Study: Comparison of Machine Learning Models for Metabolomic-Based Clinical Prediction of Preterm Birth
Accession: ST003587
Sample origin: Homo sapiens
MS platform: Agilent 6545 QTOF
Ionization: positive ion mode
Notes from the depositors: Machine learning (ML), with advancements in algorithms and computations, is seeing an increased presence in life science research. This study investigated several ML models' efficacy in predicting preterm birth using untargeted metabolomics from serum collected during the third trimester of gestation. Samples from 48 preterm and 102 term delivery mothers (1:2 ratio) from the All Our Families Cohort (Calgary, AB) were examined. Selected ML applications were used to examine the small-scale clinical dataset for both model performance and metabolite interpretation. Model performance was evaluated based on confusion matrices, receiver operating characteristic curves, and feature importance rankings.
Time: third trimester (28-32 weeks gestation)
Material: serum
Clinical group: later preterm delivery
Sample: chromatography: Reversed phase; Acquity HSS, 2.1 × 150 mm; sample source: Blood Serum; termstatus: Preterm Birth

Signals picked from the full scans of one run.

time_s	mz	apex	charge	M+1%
118	139.535	4.4e2	-	-
119	231.017	6.3e2	-	-
119	182.079	7.3e2	-	-
119	204.123	1.7e3	-	-
120	239.077	1.3e3	-	-
121	321.141	7.0e2	-	-
121	183.063	8.7e2	-	-
122	234.133	1.0e3	-	-
123	88.075	5.1e2	-	-
123	262.128	4.8e2	-	-
124	170.154	7.2e2	-	-
125	144.048	2.4e3	-	-
126	122.096	1.2e3	-	-
127	127.073	1.1e3	-	-
127	118.047	8.3e2	-	-
127	154.039	4.7e2	-	-
128	189.043	1.6e3	-	-
128	159.065	6.6e2	-	-
128	221.040	6.0e2	-	-
128	128.107	4.4e2	-	-
128	145.033	5.2e2	-	-
128	281.090	4.6e2	-	-
129	141.055	7.5e2	-	-
129	289.125	5.0e2	-	-
129	242.100	8.3e2	-	-
129	128.528	4.8e2	-	-
129	187.094	3.3e3	1	10
129	166.047	6.3e2	-	-
130	210.112	4.6e2	-	-
130	227.052	9.0e2	-	-
130	124.075	5.7e2	-	-
131	163.034	6.9e2	-	-
131	162.091	7.4e2	-	-
131	320.095	8.8e2	-	-
132	101.060	1.5e3	-	-
132	210.074	5.6e2	-	-
132	243.083	3.2e3	1	12
132	240.084	1.1e3	-	-
132	132.053	6.1e2	-	-
132	232.088	5.4e2	-	-
133	247.049	9.8e2	-	-
133	186.074	7.5e2	-	-
133	91.504	4.6e2	-	-
133	98.518	9.7e2	-	-
133	263.043	4.6e2	-	-
133	139.036	8.8e2	-	-
133	155.001	7.9e2	-	-
134	99.044	9.8e2	-	-
134	168.065	4.4e2	-	-
134	124.028	1.4e3	-	-
134	173.012	5.2e2	-	-
134	157.047	2.6e3	-	-
135	82.021	4.7e2	-	-
135	216.196	5.5e2	-	-
135	228.066	5.1e2	-	-
135	98.059	4.4e2	-	-
136	228.969	6.0e2	-	-
136	204.123	7.5e2	-	-
137	142.938	4.5e2	-	-
137	171.063	2.1e3	-	-
137	275.109	4.5e2	-	-
138	128.951	4.6e2	-	-
138	247.129	7.6e2	-	-
140	182.984	5.1e2	-	-
141	90.507	1.0e3	-	-
142	149.020	5.0e2	-	-
142	155.068	5.8e2	-	-
142	61.508	5.6e2	-	-
143	164.032	7.9e2	-	-
143	99.003	1.1e3	-	-
144	100.998	4.5e2	-	-
144	334.173	4.5e2	-	-
145	229.104	5.5e2	-	-
145	88.510	6.5e2	-	-
145	305.085	6.9e2	-	-
145	247.105	5.0e2	-	-
146	224.089	7.6e2	-	-
146	135.945	7.4e2	-	-
146	195.082	2.8e3	-	-
146	130.086	2.0e3	-	-
146	111.091	9.8e2	-	-
147	80.993	8.0e2	-	-
147	275.109	6.5e2	-	-
147	136.075	9.2e2	-	-
148	163.034	1.4e3	-	-
148	202.144	8.9e2	-	-
148	94.065	4.5e2	-	-
148	209.092	3.2e3	1	11
148	192.065	6.6e2	-	-
148	234.133	2.8e3	1	13
148	152.068	1.0e3	-	-
149	227.186	1.2e3	-	-
149	180.101	7.1e2	-	-
149	201.073	1.2e3	-	-
150	168.063	1.1e3	-	-
150	215.052	5.5e2	-	-
151	169.047	1.6e3	-	-
151	471.230	6.1e2	-	-
151	226.104	8.5e2	-	-
151	365.167	4.4e2	-	-
